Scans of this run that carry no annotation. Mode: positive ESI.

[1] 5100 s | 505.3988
'417.3858' '9' | '420.2901' '6' | '423.2008' '12' | '445.3450' '48' | '447.3731' '12' | '463.3498' '6' | '469.4522' '8' | '487.4341' '100'
'488.5093' '17' | '496.9248' '19'

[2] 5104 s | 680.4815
'595.3586' '21' | '598.3425' '16' | '620.5019' '48' | '621.7469' '14' | '622.7190' '30' | '623.5203' '12' | '624.6040' '27' | '644.3773' '12'
'662.6099' '100' | '663.6797' '41'

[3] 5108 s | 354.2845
'102.9870' '100' | '175.0339' '58' | '211.1287' '3' | '269.1497' '3' | '294.0944' '4' | '296.1925' '4' | '312.1671' '2' | '319.2635' '3'
'336.3244' '14' | '337.3239' '21'

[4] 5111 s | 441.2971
'259.0308' '27' | '309.2814' '37' | '315.2868' '29' | '353.1976' '20' | '359.1520' '30' | '367.1877' '24' | '381.2874' '62' | '383.1279' '31'
'423.3905' '100' | '424.3783' '24'

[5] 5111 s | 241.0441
'139.9687' '40' | '139.9975' '100' | '140.9816' '15' | '163.9687' '31' | '163.9975' '36' | '177.0085' '11' | '180.9951' '12' | '181.0241' '29'
'181.9794' '60' | '182.9921' '45'

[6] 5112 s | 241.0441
'180.0240' '5' | '180.9891' '100' | '181.9543' '56' | '183.0724' '4' | '195.1490' '4' | '199.0363' '9' | '205.2050' '11' | '222.2392' '8'
'223.1895' '43' | '224.1417' '6'

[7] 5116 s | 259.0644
'137.1035' '9' | '141.1628' '12' | '156.9797' '45' | '177.1158' '10' | '185.2345' '8' | '198.1422' '15' | '199.2110' '23' | '203.1572' '10'
'217.1347' '98' | '241.2044' '100'

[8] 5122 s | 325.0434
'180.9748' '15' | '265.0673' '19' | '266.0662' '69' | '267.0462' '35' | '268.1106' '15' | '284.1047' '15' | '289.2539' '18' | '307.2153' '100'
'308.2513' '67' | '309.2962' '28'

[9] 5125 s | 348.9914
'104.9921' '100' | '109.1026' '18' | '123.0801' '27' | '135.0783' '17' | '184.9857' '87' | '205.1202' '17' | '288.9825' '27' | '318.8665' '17'
'331.1832' '21' | '331.2419' '17'

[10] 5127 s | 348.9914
'187.0616' '14' | '247.2589' '12' | '261.2050' '12' | '265.2309' '11' | '266.9787' '21' | '289.1824' '30' | '291.2521' '29' | '331.2278' '100'
'332.2865' '12' | '340.2240' '20'

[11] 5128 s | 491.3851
'406.1258' '8' | '409.1076' '25' | '419.1981' '7' | '429.4925' '8' | '431.2956' '32' | '433.2523' '20' | '447.1817' '10' | '473.4072' '100'
'474.2972' '18' | '482.4671' '7'

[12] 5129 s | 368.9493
'104.9922' '100' | '106.0862' '9' | '141.9968' '2' | '205.0452' '3' | '209.0786' '3' | '223.0947' '3' | '237.1090' '3' | '283.9086' '6'
'295.1508' '3' | '327.0785' '8'

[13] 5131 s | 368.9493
'106.0607' '6' | '187.0176' '7' | '287.0186' '100' | '295.2636' '8' | '309.1523' '21' | '310.2021' '7' | '311.2096' '10' | '327.1513' '10'
'350.2981' '20' | '351.3004' '33'

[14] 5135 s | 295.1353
'123.1138' '7' | '179.1366' '14' | '207.2424' '7' | '235.1308' '29' | '237.1826' '37' | '253.1260' '7' | '259.2395' '10' | '276.1898' '14'
'277.2585' '100' | '278.3015' '11'

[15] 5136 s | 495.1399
'259.0648' '100' | '383.1404' '12' | '439.2032' '41'

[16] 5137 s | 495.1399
'259.0344' '100' | '383.2679' '5' | '407.3277' '3' | '412.8453' '5' | '413.4706' '4' | '435.2460' '9' | '437.3517' '6' | '439.2141' '100'
'476.4209' '10' | '477.5067' '22'

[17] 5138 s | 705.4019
'184.0734' '25' | '259.0651' '100' | '453.2174' '3' | '469.3292' '29' | '579.3602' '10'

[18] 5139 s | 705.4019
'184.0137' '8' | '259.0266' '65' | '469.3985' '100' | '579.4380' '28' | '623.5907' '6' | '645.5756' '12' | '647.4474' '7' | '686.6703' '9'
'687.6602' '25' | '688.7272' '7'

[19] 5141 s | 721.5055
'90.1199' '4' | '184.0736' '100' | '185.0775' '11' | '187.9734' '5' | '310.9377' '4' | '393.3336' '4' | '396.2405' '4' | '400.9976' '7'
'581.8677' '5' | '661.4272' '6'

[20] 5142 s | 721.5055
'183.9595' '17' | '557.3430' '13' | '636.4706' '16' | '639.4221' '22' | '661.3792' '67' | '662.3651' '16' | '663.5004' '35' | '702.8755' '25'
'703.6700' '100' | '704.7412' '23'

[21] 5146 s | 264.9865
'207.0034' '3' | '221.9929' '6' | '222.9769' '100' | '223.9784' '33' | '224.9790' '5' | '241.9880' '3' | '264.9871' '79'

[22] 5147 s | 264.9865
'81.1016' '7' | '149.0775' '9' | '191.1531' '7' | '205.1275' '12' | '207.1071' '17' | '219.2285' '8' | '221.2138' '7' | '222.9662' '20'
'246.2426' '16' | '247.2108' '100'

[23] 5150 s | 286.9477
'104.8942' '100' | '155.0650' '5' | '204.9881' '12' | '226.1766' '7' | '227.0199' '9' | '228.9275' '20' | '244.9305' '9' | '259.2307' '7'
'268.2933' '11' | '269.2304' '22'

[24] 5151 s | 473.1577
'103.0751' '9' | '104.9923' '19' | '195.0362' '67' | '217.0204' '5' | '237.0833' '47' | '296.9425' '7' | '325.1625' '5' | '361.1566' '34'
'363.0148' '3' | '417.2193' '100'

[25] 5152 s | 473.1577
'195.0348' '8' | '237.0606' '100' | '391.1669' '11' | '413.3544' '12' | '415.3348' '6' | '417.2661' '84' | '429.3646' '5' | '454.4388' '10'
'455.4035' '20' | '456.2878' '8'

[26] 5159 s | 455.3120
'315.2480' '31' | '329.2650' '29' | '370.1788' '20' | '371.1067' '15' | '372.9761' '33' | '381.2952' '27' | '395.3722' '36' | '397.3004' '27'
'437.3915' '100' | '438.4498' '32'

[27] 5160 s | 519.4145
'135.1179' '69' | '137.1330' '70' | '161.9866' '71' | '175.8058' '69' | '179.0262' '100' | '253.1419' '63' | '388.1987' '62' | '410.7825' '64'
'426.2256' '68' | '501.4729' '86'

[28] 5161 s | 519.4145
'431.4982' '14' | '437.2370' '11' | '445.4024' '15' | '459.3818' '28' | '460.2599' '9' | '461.3000' '19' | '477.4677' '10' | '483.5304' '10'
'501.5267' '100' | '502.7032' '13'

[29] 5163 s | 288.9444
'104.9922' '100' | '106.0862' '44' | '116.9089' '4' | '144.9410' '3' | '172.9719' '22' | '174.9147' '22' | '227.2008' '27' | '228.2033' '2'
'229.0325' '3' | '271.1683' '2'

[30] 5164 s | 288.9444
'88.0098' '21' | '104.9617' '68' | '106.0479' '100' | '227.2783' '28' | '228.2322' '13' | '229.1209' '20' | '231.0520' '16' | '243.2002' '11'
'270.2835' '18' | '271.2016' '52'

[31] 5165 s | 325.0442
'180.9634' '9' | '237.1720' '10' | '242.9742' '12' | '265.0070' '60' | '266.0456' '15' | '267.1892' '16' | '289.2635' '19' | '306.2440' '20'
'307.2216' '100' | '308.1292' '10'

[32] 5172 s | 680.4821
'595.4012' '21' | '598.4337' '12' | '606.5229' '10' | '619.9689' '15' | '620.7312' '23' | '622.6354' '32' | '624.4478' '27' | '662.5887' '100'
'663.5181' '37' | '672.1758' '10'

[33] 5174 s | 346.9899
'151.0794' '16' | '186.9334' '31' | '264.9860' '21' | '287.1087' '60' | '288.1704' '20' | '289.0568' '43' | '319.3890' '24' | '328.2617' '26'
'329.2762' '100' | '330.1322' '31'

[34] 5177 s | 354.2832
'102.9815' '100' | '175.0283' '49' | '272.0764' '2' | '280.2043' '3' | '294.1454' '4' | '295.1059' '4' | '310.2845' '2' | '336.3312' '17'
'337.3090' '20'

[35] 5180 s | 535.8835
'281.0519' '17' | '299.0623' '14' | '302.9090' '22' | '304.9050' '10' | '320.9200' '20' | '322.9155' '11' | '358.8440' '28' | '417.8571' '100'
'433.8524' '11' | '476.8705' '73'

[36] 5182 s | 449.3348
'85.1079' '14' | '141.1204' '22' | '142.0517' '21' | '290.1711' '18' | '291.1409' '25' | '309.2934' '16' | '367.1830' '15' | '389.3029' '35'
'391.3536' '26' | '431.4308' '100'

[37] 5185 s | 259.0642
'156.9850' '26' | '177.0376' '11' | '198.0776' '16' | '199.1736' '26' | '201.0024' '17' | '214.2590' '11' | '217.1020' '100' | '240.2762' '30'
'241.1279' '39' | '242.1445' '13'

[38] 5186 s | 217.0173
'114.0112' '7' | '121.0598' '5' | '155.0531' '32' | '156.1648' '5' | '157.0439' '100' | '159.0661' '7' | '173.1387' '21' | '175.0501' '8'
'198.2152' '7' | '199.1484' '46'

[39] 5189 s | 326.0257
'98.9840' '17' | '216.9885' '7' | '223.9947' '20' | '224.9792' '55' | '233.0360' '10' | '249.9749' '11' | '266.0060' '14' | '266.9873' '100'
'267.0116' '17' | '267.9925' '7'

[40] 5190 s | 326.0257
'133.1075' '9' | '197.1549' '11' | '245.0946' '24' | '251.0699' '28' | '266.9742' '100' | '269.2214' '9' | '285.1689' '16' | '308.2928' '9'
'309.2526' '41' | '310.2383' '12'

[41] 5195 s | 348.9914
'187.0272' '10' | '266.8728' '22' | '289.0563' '37' | '291.1578' '20' | '292.0866' '10' | '307.1809' '17' | '307.9540' '10' | '330.2049' '23'
'331.2736' '100' | '332.2082' '19'

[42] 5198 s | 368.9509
'104.9922' '100' | '106.0860' '6' | '183.0232' '3' | '186.9957' '3' | '283.9096' '5' | '286.9480' '14' | '286.9831' '4' | '287.1960' '4'
'295.1510' '3' | '327.0788' '8'

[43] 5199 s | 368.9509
'286.9099' '100' | '295.1786' '6' | '308.2747' '9' | '309.1109' '25' | '311.0291' '10' | '323.1732' '4' | '327.0284' '10' | '333.2435' '6'
'350.3410' '26' | '351.3116' '24'

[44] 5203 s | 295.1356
'123.0248' '13' | '179.0334' '19' | '235.0901' '31' | '237.0476' '54' | '253.0942' '13' | '259.2226' '11' | '267.1063' '8' | '276.2385' '21'
'277.1806' '100' | '278.1830' '17'

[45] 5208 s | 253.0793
'138.1371' '10' | '169.0015' '10' | '192.9242' '63' | '195.0243' '18' | '196.1635' '23' | '207.1065' '17' | '211.0357' '100' | '217.1989' '11'
'235.1598' '86' | '236.1163' '14'

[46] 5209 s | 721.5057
'170.8594' '5' | '184.0735' '100' | '185.0770' '15' | '293.0886' '6' | '397.2732' '7' | '400.9991' '7' | '462.7289' '6' | '514.8984' '5'
'537.6937' '6' | '604.9078' '5'

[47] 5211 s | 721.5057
'183.9585' '36' | '636.5912' '26' | '637.3160' '20' | '639.3091' '27' | '661.4349' '82' | '663.4874' '32' | '685.6592' '18' | '702.7005' '50'
'703.7076' '100' | '704.6338' '25'

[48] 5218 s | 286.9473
'104.9031' '100' | '155.0298' '6' | '205.0813' '12' | '226.1256' '7' | '227.1757' '11' | '229.0002' '19' | '244.0676' '7' | '245.1367' '11'
'268.1786' '22' | '269.1813' '20'

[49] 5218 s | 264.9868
'207.0039' '2' | '221.9930' '5' | '222.9771' '100' | '223.9785' '33' | '224.9794' '5' | '241.9884' '3' | '247.9724' '2' | '264.9873' '78'

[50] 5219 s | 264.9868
'137.0363' '12' | '181.0374' '13' | '204.1256' '13' | '205.0934' '26' | '207.1351' '16' | '219.2780' '12' | '221.1654' '12' | '223.1733' '13'
'246.2668' '33' | '247.1955' '100'

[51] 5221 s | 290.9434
'104.9922' '100' | '118.9089' '4' | '146.9405' '5' | '173.9734' '5' | '174.9715' '41' | '175.9163' '4' | '176.9144' '29' | '208.9524' '3'
'231.0341' '17' | '234.9928' '3'

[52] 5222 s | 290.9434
'104.9566' '94' | '209.0448' '23' | '227.1796' '25' | '230.1887' '22' | '231.1394' '97' | '233.1879' '39' | '248.1213' '15' | '249.1489' '31'
'272.2538' '40' | '273.2374' '100'

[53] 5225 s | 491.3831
'403.3676' '12' | '406.2498' '6' | '409.0933' '29' | '431.3636' '33' | '433.1334' '36' | '447.5395' '10' | '449.2615' '10' | '455.3819' '19'
'473.4936' '100' | '474.4148' '24'

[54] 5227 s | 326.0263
'222.9934' '3' | '223.9783' '8' | '224.9792' '34' | '233.1649' '2' | '265.0050' '4' | '266.0062' '44' | '266.9897' '100'

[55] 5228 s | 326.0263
'181.2185' '12' | '265.2601' '28' | '266.1087' '98' | '267.0709' '27' | '268.2881' '20' | '283.9181' '27' | '290.1998' '17' | '307.3134' '87'
'308.2701' '100' | '309.2730' '42'

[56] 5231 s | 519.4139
'95.0851' '59' | '109.1012' '100' | '111.1167' '42' | '123.1166' '49' | '181.0832' '47' | '195.0984' '51' | '273.0135' '40' | '405.7180' '45'
'419.9016' '41' | '465.1879' '42'

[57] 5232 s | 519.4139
'431.4478' '8' | '434.0468' '10' | '437.1902' '16' | '445.2899' '9' | '459.2491' '43' | '460.1929' '12' | '461.3322' '23' | '483.4749' '12'
'501.4931' '100' | '502.4688' '17'

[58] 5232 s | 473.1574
'103.0751' '11' | '104.9922' '14' | '116.9672' '6' | '195.0362' '71' | '197.0779' '5' | '237.0829' '43' | '296.9420' '7' | '361.1567' '36'
'399.2012' '5' | '417.2189' '100'

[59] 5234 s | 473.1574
'194.9325' '11' | '237.0083' '100' | '361.1160' '5' | '390.9771' '8' | '413.2477' '22' | '415.1700' '11' | '417.2149' '78' | '454.2920' '5'
'455.3799' '30' | '456.4092' '5'

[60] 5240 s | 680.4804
'568.4698' '13' | '595.5076' '19' | '596.3803' '6' | '620.6780' '33' | '622.5724' '43' | '624.5311' '27' | '639.4240' '6' | '645.6025' '9'
'662.6229' '100' | '663.6498' '42'

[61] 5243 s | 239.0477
'116.9681' '41' | '117.9713' '17' | '138.0006' '24' | '162.0006' '14' | '179.0271' '43' | '180.9951' '19' | '182.1543' '6' | '195.0363' '47'
'196.0398' '100' | '197.0409' '32'

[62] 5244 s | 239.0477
'133.0752' '3' | '137.1077' '2' | '178.1672' '3' | '179.0337' '50' | '182.1514' '5' | '193.1363' '3' | '195.0237' '45' | '196.0639' '100'
'197.0503' '22' | '221.1866' '20'

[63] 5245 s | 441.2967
'259.0993' '31' | '301.3074' '21' | '309.2314' '19' | '315.2348' '49' | '359.0341' '31' | '367.3430' '18' | '381.2391' '89' | '383.2852' '37'
'423.3586' '100' | '424.3311' '31'

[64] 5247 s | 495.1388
'217.0183' '2' | '259.0651' '100' | '327.0780' '5' | '383.1408' '25' | '439.2034' '55'

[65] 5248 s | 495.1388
'259.0156' '100' | '383.1698' '5' | '413.2624' '9' | '435.2829' '8' | '437.3181' '5' | '439.2363' '89' | '459.4330' '3' | '476.4109' '10'
'477.3939' '18' | '478.2652' '5'

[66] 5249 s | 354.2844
'103.0042' '100' | '175.0363' '41' | '269.0989' '3' | '272.0623' '3' | '294.1715' '4' | '295.1156' '5' | '296.3579' '3' | '310.2635' '2'
'336.2664' '21' | '337.3074' '20'

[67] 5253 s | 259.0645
'156.9243' '32' | '176.9753' '10' | '198.2467' '8' | '199.1022' '16' | '201.1807' '8' | '216.0789' '24' | '217.0282' '100' | '240.2923' '16'
'241.0841' '57' | '242.0613' '20'

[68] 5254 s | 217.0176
'129.0401' '7' | '155.0191' '29' | '156.0753' '7' | '157.0725' '100' | '158.0301' '14' | '173.0112' '30' | '175.1882' '7' | '175.9651' '6'
'198.2260' '7' | '199.1139' '34'

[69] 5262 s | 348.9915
'233.2357' '9' | '264.2749' '9' | '267.1178' '16' | '289.2413' '36' | '291.2140' '11' | '307.0876' '9' | '313.3307' '17' | '330.2644' '16'
'331.2843' '100' | '332.3888' '16'

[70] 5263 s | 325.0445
'181.0576' '12' | '251.2498' '12' | '265.0760' '51' | '266.0835' '14' | '267.1076' '21' | '279.3062' '11' | '283.2713' '10' | '289.2901' '16'
'306.2927' '30' | '307.2498' '100'

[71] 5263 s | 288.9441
'104.9923' '100' | '106.0862' '32' | '172.9719' '16' | '174.9147' '12' | '206.9540' '2' | '227.2007' '13' | '229.0339' '6'

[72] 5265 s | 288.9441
'104.9219' '56' | '106.0506' '100' | '227.1840' '39' | '228.2163' '14' | '229.0545' '23' | '230.9394' '12' | '243.1078' '9' | '247.2007' '6'
'270.2643' '15' | '271.1668' '39'

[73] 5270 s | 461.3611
'123.1162' '5' | '138.0008' '6' | '149.0235' '100' | '179.0273' '7' | '181.0847' '9' | '195.0992' '10' | '213.1103' '5' | '255.1208' '16'
'401.2493' '8' | '443.3567' '8'

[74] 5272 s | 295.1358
'177.1392' '7' | '179.0623' '11' | '221.2616' '9' | '235.0175' '22' | '237.0192' '35' | '251.1332' '9' | '253.2734' '8' | '259.2586' '12'
'277.2162' '100' | '278.2286' '9'

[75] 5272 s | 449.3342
'96.0890' '30' | '123.1163' '66' | '140.1628' '31' | '149.0234' '41' | '150.0264' '34' | '163.1801' '29' | '179.0261' '100' | '216.9840' '31'
'389.2307' '65' | '431.4056' '36'

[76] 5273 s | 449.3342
'85.0571' '11' | '99.0494' '10' | '141.1111' '17' | '289.0034' '11' | '290.2350' '16' | '291.2144' '27' | '309.1923' '15' | '389.2865' '38'
'413.3901' '12' | '431.4023' '100'

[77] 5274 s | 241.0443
'139.9686' '41' | '139.9974' '100' | '140.9815' '19' | '163.9686' '28' | '163.9975' '35' | '177.0085' '13' | '180.9951' '11' | '181.0241' '30'
'181.9792' '57' | '182.9920' '49'

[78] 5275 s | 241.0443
'180.0496' '9' | '180.9901' '100' | '181.9289' '54' | '183.0798' '6' | '195.1838' '4' | '199.1068' '8' | '205.2574' '6' | '213.1523' '6'
'222.1572' '15' | '223.1074' '41'

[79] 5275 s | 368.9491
'104.9922' '100' | '106.0860' '5' | '237.1101' '4' | '283.9087' '5' | '286.9480' '14' | '286.9850' '6' | '287.1960' '4' | '295.1512' '3'
'326.9042' '3' | '327.0782' '7'

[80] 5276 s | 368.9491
'286.9787' '100' | '295.2044' '12' | '308.1887' '7' | '309.1104' '23' | '310.2806' '7' | '311.1142' '12' | '327.1425' '13' | '333.3641' '6'
'350.3668' '24' | '351.2638' '38'

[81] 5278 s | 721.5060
'125.8678' '6' | '184.0734' '100' | '185.0774' '10' | '235.2452' '6' | '259.0655' '7' | '339.7638' '5' | '418.7721' '6' | '457.4051' '6'
'532.3777' '6' | '572.9250' '6'

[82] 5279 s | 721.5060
'397.2543' '24' | '636.2996' '30' | '638.9367' '27' | '661.3281' '92' | '662.5052' '28' | '663.5527' '30' | '685.6616' '23' | '702.6863' '47'
'703.6028' '100' | '704.4924' '37'

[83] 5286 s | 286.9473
'104.9751' '100' | '203.1929' '5' | '204.9967' '16' | '213.2235' '4' | '227.1441' '10' | '229.0262' '19' | '244.1891' '5' | '245.1692' '5'
'268.3298' '13' | '269.2473' '30'

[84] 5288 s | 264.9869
'207.0033' '2' | '221.9931' '7' | '222.9771' '100' | '223.9785' '35' | '224.9792' '5' | '241.9879' '3' | '247.9734' '2' | '264.9873' '84'

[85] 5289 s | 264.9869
'109.1216' '31' | '123.1455' '28' | '151.1591' '27' | '177.0478' '33' | '204.1062' '43' | '205.0004' '100' | '207.1428' '49' | '221.0792' '25'
'223.1380' '26' | '246.1125' '73'

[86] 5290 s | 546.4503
'447.4405' '20' | '460.6677' '7' | '461.3771' '12' | '486.6835' '21' | '488.4509' '7' | '489.2776' '6' | '511.4792' '8' | '527.6714' '11'
'528.5518' '40' | '529.4360' '100'

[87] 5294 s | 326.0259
'98.9841' '23' | '216.9888' '5' | '223.9951' '22' | '224.9793' '56' | '233.0363' '8' | '249.9747' '13' | '266.0059' '15' | '266.9873' '100'
'267.0117' '17' | '267.9941' '6'

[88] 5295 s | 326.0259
'197.1417' '19' | '244.9988' '24' | '251.0388' '46' | '267.1205' '100' | '269.2197' '16' | '285.1420' '17' | '291.2479' '15' | '308.3207' '22'
'309.2488' '61' | '310.3531' '17'

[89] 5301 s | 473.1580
'103.0753' '12' | '104.9920' '12' | '116.9680' '5' | '123.0414' '4' | '175.1232' '3' | '195.0362' '59' | '237.0831' '46' | '361.1567' '26'
'416.2249' '3' | '417.2194' '100'

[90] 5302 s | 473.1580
'194.9800' '6' | '237.0663' '100' | '391.1180' '7' | '399.3159' '6' | '413.3228' '11' | '415.1961' '11' | '417.2558' '80' | '454.4402' '15'
'455.4975' '30' | '456.3560' '10'

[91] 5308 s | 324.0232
'138.0009' '3' | '179.0273' '3' | '222.9769' '50' | '239.0004' '7' | '264.0034' '40' | '264.9872' '100' | '268.1685' '3' | '306.1686' '2'

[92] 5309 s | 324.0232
'178.9932' '12' | '238.9997' '16' | '263.2635' '31' | '264.0181' '32' | '265.1267' '26' | '266.1537' '18' | '296.3700' '11' | '305.2602' '75'
'306.2187' '100' | '307.2226' '25'

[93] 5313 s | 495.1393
'259.0652' '100' | '383.1412' '11' | '439.2037' '39'

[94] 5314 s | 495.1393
'259.0584' '100' | '383.3410' '5' | '413.3594' '8' | '434.5022' '3' | '435.3076' '9' | '436.4509' '3' | '437.4078' '5' | '439.2817' '78'
'476.5320' '11' | '477.4519' '22'

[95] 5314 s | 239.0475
'116.9680' '51' | '117.9713' '22' | '138.0006' '28' | '162.0006' '13' | '179.0271' '33' | '180.9951' '18' | '182.1540' '6' | '195.0362' '46'
'196.0397' '100' | '197.0407' '27'

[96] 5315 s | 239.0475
'178.1905' '4' | '178.9821' '46' | '181.0147' '4' | '182.1505' '6' | '194.9854' '43' | '195.9680' '100' | '196.9934' '22' | '220.2262' '5'
'221.1860' '19' | '222.2046' '4'

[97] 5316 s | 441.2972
'259.1150' '18' | '301.2683' '17' | '315.2493' '26' | '353.2668' '17' | '359.2160' '40' | '367.2637' '38' | '381.2034' '79' | '383.2147' '24'
'405.3913' '17' | '423.3244' '100'

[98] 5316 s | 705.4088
'184.0734' '31' | '259.0650' '100' | '327.0761' '3' | '453.2202' '7' | '469.3286' '27' | '579.3597' '11'

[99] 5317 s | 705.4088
'259.0717' '54' | '469.4124' '100' | '579.4161' '22' | '623.5650' '9' | '645.6746' '11' | '647.5035' '5' | '669.5433' '6' | '686.7891' '12'
'687.7280' '18' | '688.6082' '5'

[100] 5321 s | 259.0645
'156.8687' '44' | '177.1401' '13' | '185.1067' '16' | '199.1313' '28' | '216.9603' '100' | '226.2072' '9' | '238.2092' '11' | '240.2280' '41'
'241.2045' '74' | '242.1877' '28'

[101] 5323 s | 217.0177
'59.0664' '7' | '115.0696' '6' | '155.1484' '25' | '157.0273' '100' | '171.1134' '5' | '173.0947' '33' | '174.1125' '5' | '175.0254' '7'
'180.0668' '7' | '199.1147' '29'

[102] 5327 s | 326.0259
'223.9787' '5' | '224.9793' '19' | '265.0049' '4' | '266.0063' '44' | '266.9899' '100'

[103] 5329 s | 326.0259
'181.0555' '13' | '241.1666' '13' | '265.0130' '38' | '266.0114' '100' | '267.0886' '52' | '268.1335' '12' | '290.2094' '16' | '307.2238' '91'
'308.2034' '96' | '309.2285' '32'

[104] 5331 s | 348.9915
'267.0664' '19' | '277.1926' '14' | '289.2505' '24' | '291.2820' '15' | '303.3139' '15' | '313.3401' '13' | '330.3373' '19' | '331.2683' '100'
'332.3520' '13' | '340.0443' '17'

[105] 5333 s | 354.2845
'103.0047' '100' | '175.0521' '49' | '269.2068' '2' | '272.2017' '3' | '294.1780' '7' | '295.2337' '3' | '318.3873' '2' | '336.3252' '22'
'337.3248' '19'

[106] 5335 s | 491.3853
'326.9848' '9' | '403.3837' '7' | '409.0471' '20' | '429.4707' '14' | '431.3569' '34' | '433.3539' '19' | '447.5100' '8' | '449.4253' '8'
'473.5241' '100' | '474.4604' '14'

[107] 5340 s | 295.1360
'165.0526' '9' | '179.0719' '9' | '221.1359' '9' | '235.1094' '22' | '237.0310' '54' | '249.0623' '8' | '250.8397' '9' | '259.2420' '12'
'277.1642' '100' | '278.2414' '7'

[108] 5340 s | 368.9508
'104.9922' '100' | '106.0863' '5' | '205.0440' '4' | '237.1092' '3' | '283.9087' '4' | '286.9484' '15' | '286.9855' '6' | '287.1975' '4'
'295.1508' '3' | '327.0780' '8'

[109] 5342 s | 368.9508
'183.0702' '5' | '187.0288' '6' | '286.9696' '100' | '295.1533' '9' | '309.2253' '25' | '311.0480' '19' | '327.1458' '10' | '350.2982' '22'
'351.2911' '33' | '352.2830' '5'

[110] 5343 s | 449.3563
'141.0627' '26' | '142.0984' '16' | '290.1910' '24' | '291.2344' '29' | '367.0972' '18' | '389.2478' '36' | '391.2932' '24' | '407.3253' '12'
'431.4153' '100' | '432.4077' '14'

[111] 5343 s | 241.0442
'139.9686' '30' | '139.9974' '100' | '158.0080' '10' | '163.9686' '24' | '163.9975' '39' | '180.9949' '17' | '181.0240' '63' | '181.1703' '12'
'181.9792' '85' | '182.9919' '55'

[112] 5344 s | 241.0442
'122.9639' '3' | '180.9771' '100' | '181.9153' '36' | '183.0285' '5' | '195.1526' '4' | '199.0338' '7' | '205.1491' '4' | '222.1581' '10'
'223.1498' '42' | '224.2128' '3'

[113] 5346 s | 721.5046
'184.0734' '100' | '185.0760' '8' | '227.9252' '6' | '272.8408' '5' | '285.8743' '6' | '305.2489' '6' | '336.7809' '6' | '380.7706' '5'
'381.9857' '5' | '397.2808' '8'

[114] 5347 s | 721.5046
'184.0831' '20' | '397.3735' '14' | '465.2775' '14' | '639.2426' '21' | '661.5743' '56' | '663.6405' '37' | '685.7214' '16' | '702.7574' '52'
'703.6952' '100' | '704.7173' '23'

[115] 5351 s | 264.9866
'221.9932' '5' | '222.9771' '100' | '223.9785' '38' | '224.9794' '6' | '241.9878' '3' | '247.2425' '3' | '264.9873' '79'

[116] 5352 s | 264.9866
'123.1099' '10' | '205.1228' '17' | '206.1101' '8' | '207.2005' '15' | '219.2537' '10' | '222.2416' '12' | '229.2635' '9' | '246.2545' '24'
'247.2438' '100' | '248.2935' '13'

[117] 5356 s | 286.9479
'104.9343' '100' | '205.0443' '8' | '213.0879' '6' | '227.1717' '10' | '228.9922' '15' | '244.0699' '7' | '245.0850' '4' | '268.2063' '16'
'269.2706' '33' | '270.3026' '12'

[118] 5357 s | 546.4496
'447.3255' '22' | '461.1766' '13' | '486.5032' '19' | '487.6541' '12' | '488.3862' '10' | '489.4081' '7' | '511.4287' '7' | '527.7900' '11'
'528.5743' '33' | '529.3858' '100'

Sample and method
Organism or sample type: Homo sapiens
Mass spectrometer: LTQ Orbitrap Velos
Treatment: mock infection
Material: Calu-3 2B4 cells
Method: lipidomics, positive mode
Time: 0 hours
Dataset: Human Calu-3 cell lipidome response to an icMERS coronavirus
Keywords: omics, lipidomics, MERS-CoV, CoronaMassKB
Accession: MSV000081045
